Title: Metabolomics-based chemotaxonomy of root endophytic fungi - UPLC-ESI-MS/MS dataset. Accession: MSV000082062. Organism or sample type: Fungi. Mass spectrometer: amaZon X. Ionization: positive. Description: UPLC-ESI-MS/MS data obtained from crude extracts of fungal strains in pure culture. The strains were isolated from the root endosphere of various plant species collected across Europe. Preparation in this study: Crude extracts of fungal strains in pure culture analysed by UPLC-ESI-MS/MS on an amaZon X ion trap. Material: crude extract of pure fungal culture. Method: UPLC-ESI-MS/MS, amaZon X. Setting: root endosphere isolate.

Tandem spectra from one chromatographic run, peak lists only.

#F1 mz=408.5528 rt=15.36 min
```
- 144.046 | 16;
- 170.097 | 19;
- 188.072 | 62;
- 195.081 | 15;
- 240.180 | 19;
- 265.162 | 17;
- 266.096 | 17;
- 268.145 | 18;
- 282.181 | 15;
- 283.113 | 42;
- 284.135 | 94;
- 296.162 | 100;
- 297.144 | 22;
- 349.214 | 16;
- 350.208 | 34;
- 363.260 | 72;
- 364.251 | 66;
- 365.244 | 16;
- 366.289 | 36;
- 380.269 | 34;
- 390.268 | 38;
- 391.234 | 37
```

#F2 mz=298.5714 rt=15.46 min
```
- 179.987 | 29;
- 238.929 | 18;
- 250.084 | 34;
- 251.097 | 12;
- 252.991 | 80;
- 254.147 | 60;
- 279.997 | 100;
- 281.146 | 20
```

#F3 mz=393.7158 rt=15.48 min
```
- 199.083 | 7;
- 211.134 | 10;
- 251.131 | 8;
- 265.160 | 4;
- 267.157 | 22;
- 268.155 | 100;
- 269.134 | 37;
- 270.136 | 6;
- 283.177 | 4;
- 291.167 | 3;
- 309.262 | 6;
- 323.188 | 4;
- 335.224 | 15;
- 375.237 | 5
```

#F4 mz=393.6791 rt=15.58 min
```
- 134.121 | 5;
- 173.095 | 3;
- 199.075 | 8;
- 211.106 | 9;
- 225.099 | 4;
- 251.121 | 10;
- 265.057 | 3;
- 267.141 | 16;
- 268.159 | 100;
- 269.151 | 33;
- 270.224 | 5;
- 283.172 | 4;
- 291.151 | 3;
- 309.205 | 6;
- 323.176 | 3;
- 335.230 | 15;
- 336.240 | 7;
- 375.313 | 6
```

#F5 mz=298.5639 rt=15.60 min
```
- 240.210 | 20;
- 263.115 | 21;
- 270.182 | 100;
- 279.147 | 32
```

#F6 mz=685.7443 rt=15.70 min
```
- 287.225 | 27;
- 332.085 | 30;
- 362.053 | 18;
- 371.243 | 28;
- 415.178 | 20;
- 429.006 | 22;
- 429.279 | 88;
- 431.189 | 33;
- 515.241 | 49;
- 565.334 | 18;
- 575.303 | 22;
- 594.397 | 28;
- 613.304 | 20;
- 615.298 | 19;
- 615.517 | 31;
- 616.381 | 62;
- 617.211 | 22;
- 618.487 | 26;
- 630.459 | 38;
- 640.325 | 100;
- 641.399 | 34;
- 683.349 | 79
```

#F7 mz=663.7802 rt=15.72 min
```
- 336.158 | 5;
- 495.259 | 21;
- 496.225 | 12;
- 497.294 | 6;
- 549.319 | 4;
- 551.276 | 74;
- 552.278 | 40;
- 553.286 | 7;
- 607.314 | 100;
- 608.280 | 25;
- 609.267 | 4
```

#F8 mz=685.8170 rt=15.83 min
```
- 301.076 | 6;
- 313.230 | 5;
- 329.091 | 5;
- 329.302 | 9;
- 345.147 | 5;
- 371.253 | 21;
- 372.188 | 10;
- 387.224 | 17;
- 429.277 | 100;
- 430.190 | 15;
- 459.287 | 6;
- 487.232 | 5;
- 515.293 | 7;
- 561.251 | 6;
- 598.316 | 5;
- 611.316 | 9;
- 613.268 | 6;
- 615.268 | 7;
- 617.479 | 24;
- 618.347 | 5;
- 640.369 | 12;
- 683.330 | 15
```

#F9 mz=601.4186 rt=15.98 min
```
- 349.162 | 58;
- 350.191 | 6;
- 415.179 | 6;
- 459.313 | 12;
- 529.305 | 3;
- 545.383 | 5;
- 583.338 | 4;
- 599.382 | 100
```

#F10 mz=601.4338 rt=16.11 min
```
- 265.305 | 4;
- 337.054 | 4;
- 349.173 | 25;
- 350.196 | 7;
- 415.194 | 12;
- 433.280 | 7;
- 459.308 | 14;
- 473.250 | 3;
- 487.250 | 4;
- 489.303 | 3;
- 531.280 | 4;
- 532.187 | 3;
- 533.305 | 14;
- 540.185 | 3;
- 543.326 | 3;
- 545.382 | 6;
- 555.363 | 6;
- 557.293 | 4;
- 582.449 | 4;
- 583.348 | 10;
- 585.453 | 5;
- 599.323 | 100
```

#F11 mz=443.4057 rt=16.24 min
```
- 175.060 | 31;
- 185.146 | 29;
- 212.132 | 27;
- 217.025 | 27;
- 241.204 | 26;
- 253.198 | 26;
- 261.087 | 100;
- 271.166 | 34;
- 274.996 | 30;
- 309.362 | 25;
- 311.247 | 63;
- 316.149 | 27;
- 325.297 | 29;
- 337.277 | 25;
- 384.426 | 46;
- 385.193 | 73;
- 395.327 | 28;
- 399.319 | 59;
- 423.251 | 74;
- 425.166 | 42;
- 427.268 | 43;
- 441.338 | 36
```

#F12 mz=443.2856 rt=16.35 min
```
- 173.044 | 35;
- 227.133 | 40;
- 229.170 | 37;
- 241.146 | 29;
- 261.019 | 99;
- 271.092 | 48;
- 297.111 | 42;
- 306.833 | 29;
- 311.353 | 44;
- 315.048 | 29;
- 325.197 | 30;
- 329.220 | 40;
- 359.223 | 30;
- 381.316 | 45;
- 385.210 | 100;
- 396.301 | 31;
- 399.201 | 66;
- 401.260 | 34;
- 423.175 | 39;
- 423.883 | 28;
- 424.268 | 28;
- 427.351 | 32
```

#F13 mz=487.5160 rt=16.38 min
```
- 230.167 | 21;
- 264.169 | 56;
- 290.155 | 26;
- 303.111 | 24;
- 305.118 | 70;
- 307.247 | 24;
- 311.193 | 25;
- 315.205 | 31;
- 343.236 | 26;
- 426.402 | 43;
- 429.294 | 95;
- 430.330 | 26;
- 431.334 | 46;
- 440.307 | 32;
- 441.206 | 40;
- 443.204 | 42;
- 445.213 | 27;
- 455.362 | 45;
- 467.272 | 21;
- 469.335 | 54;
- 471.242 | 72;
- 485.272 | 100
```

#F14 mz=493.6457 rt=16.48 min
```
- 269.121 | 11;
- 381.250 | 100;
- 382.244 | 22
```

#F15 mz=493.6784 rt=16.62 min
```
- 149.035 | 3;
- 185.099 | 3;
- 269.104 | 17;
- 331.299 | 3;
- 336.037 | 3;
- 381.237 | 100;
- 382.217 | 33;
- 421.089 | 4;
- 427.385 | 4;
- 443.477 | 5;
- 447.343 | 6;
- 449.362 | 6;
- 474.426 | 4;
- 475.092 | 3;
- 475.364 | 5
```

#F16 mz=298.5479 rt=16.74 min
```
- 127.054 | 33;
- 133.099 | 71;
- 171.085 | 94;
- 186.115 | 100;
- 199.020 | 10;
- 199.243 | 56;
- 239.174 | 9;
- 255.022 | 86;
- 268.178 | 56;
- 270.302 | 52;
- 279.173 | 10
```

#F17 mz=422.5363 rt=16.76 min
```
- 120.097 | 5;
- 134.123 | 20;
- 148.104 | 8;
- 195.102 | 3;
- 296.231 | 6;
- 297.254 | 3;
- 322.293 | 6;
- 336.236 | 100;
- 337.266 | 29;
- 338.307 | 4;
- 350.260 | 9;
- 351.249 | 5;
- 377.249 | 9
```

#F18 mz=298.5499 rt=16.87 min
```
- 147.178 | 32;
- 165.115 | 13;
- 216.896 | 18;
- 218.115 | 100;
- 237.116 | 38;
- 252.830 | 42;
- 270.179 | 23
```

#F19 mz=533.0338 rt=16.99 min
```
- 175.069 | 4;
- 195.007 | 59;
- 196.042 | 5;
- 199.159 | 5;
- 208.147 | 5;
- 251.118 | 32;
- 252.099 | 7;
- 307.053 | 4;
- 339.254 | 13;
- 349.167 | 8;
- 361.270 | 12;
- 374.055 | 4;
- 391.046 | 7;
- 411.346 | 7;
- 451.386 | 5;
- 473.345 | 13;
- 483.431 | 4;
- 487.291 | 6;
- 488.390 | 6;
- 489.232 | 6;
- 515.301 | 19;
- 531.312 | 100
```

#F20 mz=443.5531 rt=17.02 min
```
- 173.100 | 22;
- 247.139 | 49;
- 256.205 | 39;
- 261.069 | 100;
- 274.213 | 23;
- 285.292 | 24;
- 297.155 | 29;
- 309.227 | 30;
- 311.215 | 55;
- 315.052 | 24;
- 323.276 | 28;
- 341.147 | 29;
- 345.093 | 31;
- 357.084 | 23;
- 381.199 | 22;
- 383.308 | 39;
- 385.240 | 46;
- 398.155 | 24;
- 399.202 | 73;
- 424.377 | 32;
- 425.220 | 33;
- 427.229 | 54
```

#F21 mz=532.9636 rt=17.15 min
```
- 177.198 | 5;
- 195.037 | 78;
- 196.064 | 12;
- 251.070 | 31;
- 273.165 | 6;
- 339.174 | 24;
- 339.314 | 5;
- 349.161 | 32;
- 361.340 | 8;
- 363.304 | 7;
- 399.308 | 6;
- 411.269 | 21;
- 451.364 | 7;
- 462.960 | 6;
- 473.233 | 10;
- 481.464 | 10;
- 487.331 | 8;
- 489.294 | 12;
- 497.304 | 9;
- 514.398 | 7;
- 515.214 | 13;
- 531.341 | 100
```

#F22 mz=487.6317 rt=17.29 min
```
- 190.960 | 22;
- 247.080 | 20;
- 264.143 | 42;
- 287.085 | 18;
- 303.127 | 17;
- 305.105 | 100;
- 306.090 | 18;
- 315.146 | 20;
- 359.102 | 41;
- 386.221 | 15;
- 421.314 | 16;
- 426.256 | 14;
- 429.276 | 80;
- 430.268 | 18;
- 431.275 | 15;
- 439.476 | 19;
- 441.203 | 37;
- 467.261 | 17;
- 468.270 | 28;
- 469.261 | 43;
- 471.161 | 26;
- 485.364 | 42
```

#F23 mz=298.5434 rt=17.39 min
```
- 268.637 | 4;
- 269.302 | 25;
- 270.334 | 100
```

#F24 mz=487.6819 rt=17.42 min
```
- 231.171 | 26;
- 264.103 | 73;
- 274.928 | 26;
- 305.082 | 77;
- 315.119 | 26;
- 317.171 | 43;
- 345.240 | 27;
- 359.110 | 27;
- 361.129 | 25;
- 367.422 | 41;
- 399.288 | 32;
- 410.272 | 29;
- 427.296 | 51;
- 429.239 | 100;
- 431.169 | 33;
- 441.182 | 40;
- 442.269 | 45;
- 445.379 | 28;
- 458.116 | 27;
- 470.439 | 39;
- 471.275 | 51;
- 472.414 | 37
```

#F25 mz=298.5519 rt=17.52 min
```
- 113.052 | 40;
- 123.085 | 16;
- 167.178 | 28;
- 174.803 | 9;
- 180.078 | 7;
- 205.116 | 31;
- 223.272 | 75;
- 227.084 | 11;
- 228.897 | 50;
- 230.053 | 77;
- 240.270 | 13;
- 251.084 | 28;
- 252.740 | 25;
- 253.002 | 6;
- 253.242 | 62;
- 256.928 | 6;
- 261.271 | 15;
- 265.082 | 17;
- 268.272 | 28;
- 270.257 | 76;
- 282.339 | 100
```

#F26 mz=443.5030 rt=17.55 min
```
- 255.146 | 25;
- 261.092 | 100;
- 269.259 | 25;
- 271.027 | 40;
- 274.998 | 21;
- 306.810 | 38;
- 311.281 | 62;
- 315.052 | 25;
- 325.313 | 43;
- 357.135 | 40;
- 381.303 | 20;
- 382.229 | 31;
- 385.335 | 54;
- 386.273 | 22;
- 396.441 | 24;
- 397.270 | 20;
- 398.857 | 30;
- 399.133 | 80;
- 403.110 | 24;
- 407.251 | 23;
- 425.231 | 32;
- 426.187 | 28
```

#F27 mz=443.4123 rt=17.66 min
```
- 226.954 | 40;
- 247.210 | 32;
- 253.178 | 31;
- 261.043 | 100;
- 275.821 | 35;
- 293.678 | 32;
- 306.801 | 56;
- 315.084 | 32;
- 316.279 | 33;
- 338.912 | 32;
- 357.131 | 33;
- 367.311 | 55;
- 371.146 | 48;
- 385.285 | 90;
- 397.258 | 61;
- 398.821 | 61;
- 399.139 | 49;
- 401.099 | 34;
- 424.110 | 73;
- 425.236 | 90;
- 428.899 | 39;
- 441.388 | 52
```

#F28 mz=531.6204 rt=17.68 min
```
- 195.111 | 72;
- 235.078 | 33;
- 251.041 | 41;
- 349.144 | 77;
- 351.220 | 34;
- 359.172 | 34;
- 385.200 | 35;
- 403.108 | 36;
- 409.373 | 32;
- 411.352 | 34;
- 445.256 | 45;
- 473.316 | 62;
- 485.243 | 58;
- 486.306 | 37;
- 487.017 | 32;
- 487.211 | 40;
- 488.221 | 38;
- 512.378 | 69;
- 513.261 | 86;
- 513.536 | 37;
- 514.338 | 71;
- 515.173 | 100
```

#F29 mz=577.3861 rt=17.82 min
```
- 234.987 | 4;
- 291.136 | 5;
- 321.083 | 8;
- 342.137 | 5;
- 381.204 | 4;
- 393.197 | 5;
- 426.366 | 5;
- 447.245 | 7;
- 448.235 | 5;
- 455.025 | 4;
- 487.291 | 5;
- 495.358 | 5;
- 531.257 | 8;
- 532.183 | 6;
- 533.237 | 5;
- 536.768 | 6;
- 558.485 | 4;
- 559.362 | 12;
- 559.665 | 7;
- 560.287 | 5;
- 561.289 | 4;
- 575.327 | 100
```

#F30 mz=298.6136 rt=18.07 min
```
- 153.053 | 9;
- 180.144 | 80;
- 181.131 | 37;
- 183.082 | 5;
- 185.084 | 10;
- 187.022 | 12;
- 209.147 | 11;
- 221.272 | 17;
- 223.178 | 24;
- 242.146 | 6;
- 250.990 | 5;
- 255.749 | 14;
- 256.897 | 7;
- 257.709 | 9;
- 263.085 | 9;
- 268.208 | 5;
- 275.963 | 27;
- 279.098 | 26;
- 279.304 | 26;
- 279.840 | 26;
- 280.078 | 100;
- 281.084 | 14
```

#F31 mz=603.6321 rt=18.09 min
```
- 263.101 | 27;
- 264.257 | 36;
- 265.154 | 100;
- 266.167 | 35;
- 279.102 | 27;
- 322.022 | 30;
- 339.230 | 65;
- 341.300 | 40;
- 350.181 | 39;
- 357.203 | 34;
- 437.027 | 29;
- 514.085 | 52;
- 517.277 | 29;
- 529.613 | 50;
- 530.422 | 34;
- 543.379 | 35;
- 563.382 | 33;
- 566.866 | 36;
- 582.552 | 32;
- 583.892 | 32;
- 585.613 | 46;
- 587.442 | 39
```

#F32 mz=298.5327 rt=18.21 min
```
- 132.084 | 13;
- 143.020 | 4;
- 153.085 | 4;
- 167.108 | 3;
- 180.019 | 93;
- 198.991 | 12;
- 205.022 | 12;
- 215.985 | 4;
- 217.749 | 9;
- 225.115 | 4;
- 246.021 | 8;
- 251.960 | 6;
- 258.021 | 6;
- 262.116 | 5;
- 275.115 | 5;
- 275.772 | 10;
- 277.742 | 21;
- 279.190 | 11;
- 280.140 | 100;
- 281.071 | 28;
- 295.025 | 5;
- 296.000 | 23
```

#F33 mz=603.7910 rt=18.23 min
```
- 190.112 | 42;
- 282.179 | 51;
- 341.100 | 53;
- 460.170 | 45;
- 461.297 | 54;
- 483.340 | 34;
- 506.283 | 40;
- 507.304 | 28;
- 522.164 | 100;
- 523.253 | 52;
- 546.552 | 31;
- 562.491 | 40;
- 562.933 | 46;
- 568.525 | 35;
- 570.802 | 37;
- 580.054 | 37;
- 583.834 | 37;
- 584.245 | 48;
- 584.764 | 60;
- 585.309 | 42;
- 586.312 | 95;
- 602.256 | 32
```

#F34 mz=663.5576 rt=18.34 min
```
- 336.052 | 14;
- 337.155 | 4;
- 495.227 | 19;
- 496.244 | 4;
- 543.386 | 100;
- 544.352 | 33;
- 549.215 | 15;
- 549.328 | 4;
- 550.239 | 6;
- 551.295 | 29;
- 552.262 | 19;
- 583.321 | 5;
- 604.527 | 3;
- 607.283 | 34;
- 608.219 | 7;
- 641.335 | 3;
- 651.897 | 3
```

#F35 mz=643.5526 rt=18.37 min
```
- 334.070 | 37;
- 369.304 | 46;
- 497.429 | 51;
- 515.522 | 36;
- 542.682 | 100;
- 544.644 | 46;
- 552.984 | 72;
- 562.135 | 48;
- 562.323 | 34;
- 572.084 | 36;
- 576.659 | 41;
- 581.303 | 54;
- 595.821 | 55;
- 597.583 | 38;
- 598.841 | 51;
- 599.250 | 35;
- 602.131 | 45;
- 614.557 | 35;
- 617.645 | 60;
- 620.014 | 66;
- 626.074 | 38;
- 628.351 | 63
```

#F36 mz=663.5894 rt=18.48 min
```
- 336.104 | 12;
- 449.215 | 9;
- 495.284 | 11;
- 496.215 | 12;
- 533.930 | 4;
- 543.362 | 100;
- 544.279 | 28;
- 549.286 | 13;
- 550.279 | 11;
- 551.248 | 33;
- 552.290 | 6;
- 569.756 | 4;
- 583.388 | 4;
- 607.295 | 37;
- 608.308 | 9;
- 616.750 | 4;
- 618.496 | 4;
- 619.200 | 3;
- 639.006 | 3;
- 647.322 | 5;
- 648.239 | 3;
- 652.471 | 4
```

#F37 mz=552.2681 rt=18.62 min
```
- 289.888 | 23;
- 359.900 | 27;
- 361.872 | 100;
- 362.827 | 30;
- 489.968 | 19;
- 491.113 | 18;
- 491.772 | 41;
- 492.012 | 18;
- 492.445 | 18;
- 493.765 | 22;
- 494.481 | 41;
- 495.107 | 25;
- 499.230 | 32;
- 521.107 | 19;
- 522.775 | 20;
- 523.036 | 23;
- 523.483 | 16;
- 523.758 | 18;
- 524.201 | 16;
- 533.188 | 22;
- 533.699 | 16;
- 534.261 | 18
```

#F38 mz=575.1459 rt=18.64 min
```
- 418.148 | 9;
- 455.313 | 100;
- 456.361 | 24;
- 471.268 | 9;
- 494.113 | 11;
- 495.312 | 28;
- 496.183 | 9;
- 513.664 | 34;
- 527.238 | 10;
- 527.672 | 53;
- 528.018 | 13;
- 528.657 | 14;
- 529.140 | 11;
- 532.116 | 9;
- 532.857 | 9;
- 533.152 | 9;
- 534.860 | 14;
- 549.994 | 17;
- 553.735 | 11;
- 555.275 | 10;
- 556.388 | 13;
- 573.576 | 9
```

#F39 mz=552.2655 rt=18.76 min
```
- 289.863 | 8;
- 359.787 | 9;
- 361.873 | 100;
- 362.840 | 17;
- 437.024 | 9;
- 489.786 | 10;
- 490.592 | 12;
- 490.891 | 8;
- 491.396 | 12;
- 492.184 | 26;
- 492.835 | 21;
- 493.182 | 8;
- 493.801 | 14;
- 494.064 | 11;
- 495.676 | 14;
- 496.250 | 10;
- 496.965 | 8;
- 520.994 | 8;
- 523.136 | 21;
- 532.704 | 10;
- 534.255 | 12;
- 542.721 | 10
```

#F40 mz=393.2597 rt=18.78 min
```
- 148.942 | 28;
- 215.117 | 29;
- 250.941 | 30;
- 251.169 | 41;
- 266.111 | 33;
- 267.147 | 33;
- 268.069 | 40;
- 269.113 | 44;
- 295.168 | 31;
- 321.237 | 27;
- 334.164 | 25;
- 335.209 | 49;
- 364.938 | 100;
- 365.881 | 78;
- 366.844 | 34;
- 367.077 | 40;
- 367.451 | 31;
- 370.794 | 26;
- 373.274 | 31;
- 376.271 | 76;
- 377.230 | 31;
- 379.181 | 24
```

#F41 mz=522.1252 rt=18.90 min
```
- 330.726 | 3;
- 462.974 | 10;
- 464.042 | 4;
- 479.057 | 13;
- 479.976 | 6;
- 489.078 | 3;
- 494.404 | 3;
- 504.903 | 5;
- 506.979 | 100;
- 507.986 | 38;
- 509.043 | 6
```

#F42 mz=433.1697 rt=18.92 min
```
- 333.053 | 61;
- 347.135 | 50;
- 351.823 | 38;
- 352.260 | 39;
- 352.938 | 80;
- 353.211 | 100;
- 353.705 | 51;
- 354.049 | 44;
- 354.328 | 99;
- 354.962 | 42;
- 356.088 | 46;
- 357.134 | 48;
- 361.064 | 56;
- 365.244 | 87;
- 374.272 | 48;
- 385.291 | 52;
- 387.095 | 48;
- 388.126 | 34;
- 389.023 | 60;
- 390.059 | 41;
- 400.054 | 34;
- 414.711 | 39
```

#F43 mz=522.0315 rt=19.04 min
```
- 162.991 | 14;
- 227.124 | 5;
- 295.929 | 5;
- 372.334 | 8;
- 429.991 | 7;
- 433.428 | 6;
- 460.053 | 6;
- 463.026 | 22;
- 465.991 | 7;
- 467.303 | 7;
- 479.004 | 4;
- 492.053 | 4;
- 492.835 | 6;
- 493.274 | 9;
- 493.587 | 15;
- 494.710 | 9;
- 496.866 | 8;
- 498.290 | 4;
- 504.352 | 7;
- 505.240 | 6;
- 507.011 | 100;
- 508.051 | 46
```

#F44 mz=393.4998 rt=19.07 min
```
- 134.053 | 11;
- 148.970 | 28;
- 166.935 | 19;
- 173.057 | 11;
- 173.213 | 11;
- 193.053 | 16;
- 211.092 | 22;
- 265.897 | 9;
- 267.128 | 22;
- 268.107 | 100;
- 269.108 | 50;
- 293.147 | 12;
- 322.805 | 11;
- 335.291 | 14;
- 367.096 | 17;
- 370.397 | 23;
- 370.928 | 9;
- 372.391 | 18;
- 375.189 | 31;
- 375.337 | 10;
- 376.161 | 14;
- 377.171 | 17
```

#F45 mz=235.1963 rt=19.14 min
```
- 108.084 | 10;
- 129.053 | 12;
- 130.147 | 19;
- 131.106 | 25;
- 141.051 | 6;
- 149.118 | 16;
- 159.085 | 30;
- 160.080 | 4;
- 164.178 | 12;
- 165.115 | 9;
- 173.120 | 33;
- 175.149 | 22;
- 177.022 | 18;
- 179.049 | 3;
- 189.061 | 66;
- 190.990 | 6;
- 192.996 | 100;
- 204.970 | 26;
- 215.993 | 31;
- 216.945 | 57;
- 219.959 | 11;
- 231.741 | 7
```

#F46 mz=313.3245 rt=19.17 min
```
- 103.084 | 39;
- 111.139 | 43;
- 123.112 | 48;
- 125.115 | 26;
- 137.022 | 31;
- 185.147 | 26;
- 211.147 | 51;
- 227.088 | 56;
- 228.085 | 22;
- 239.071 | 60;
- 242.241 | 50;
- 242.991 | 45;
- 255.053 | 49;
- 257.244 | 100;
- 267.020 | 58;
- 271.211 | 28;
- 278.272 | 58;
- 292.749 | 30;
- 295.186 | 37;
- 297.022 | 34;
- 308.866 | 69;
- 311.306 | 27
```

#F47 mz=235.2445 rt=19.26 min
```
- 107.143 | 10;
- 121.865 | 5;
- 128.928 | 8;
- 131.091 | 5;
- 132.110 | 9;
- 133.084 | 12;
- 135.053 | 8;
- 148.959 | 8;
- 157.959 | 7;
- 159.058 | 9;
- 163.053 | 9;
- 165.052 | 20;
- 172.991 | 5;
- 188.053 | 9;
- 189.024 | 100;
- 190.942 | 18;
- 191.236 | 34;
- 192.022 | 6;
- 193.048 | 18;
- 204.959 | 12;
- 215.897 | 9;
- 217.076 | 65
```

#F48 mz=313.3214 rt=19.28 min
```
- 103.084 | 26;
- 111.116 | 38;
- 113.116 | 36;
- 120.960 | 26;
- 137.138 | 39;
- 157.004 | 33;
- 157.152 | 28;
- 183.053 | 53;
- 237.208 | 42;
- 239.140 | 100;
- 243.116 | 40;
- 252.959 | 50;
- 257.141 | 64;
- 258.272 | 33;
- 265.023 | 40;
- 283.805 | 30;
- 284.087 | 73;
- 285.180 | 35;
- 285.834 | 24;
- 295.178 | 32;
- 296.003 | 31;
- 296.275 | 65
```
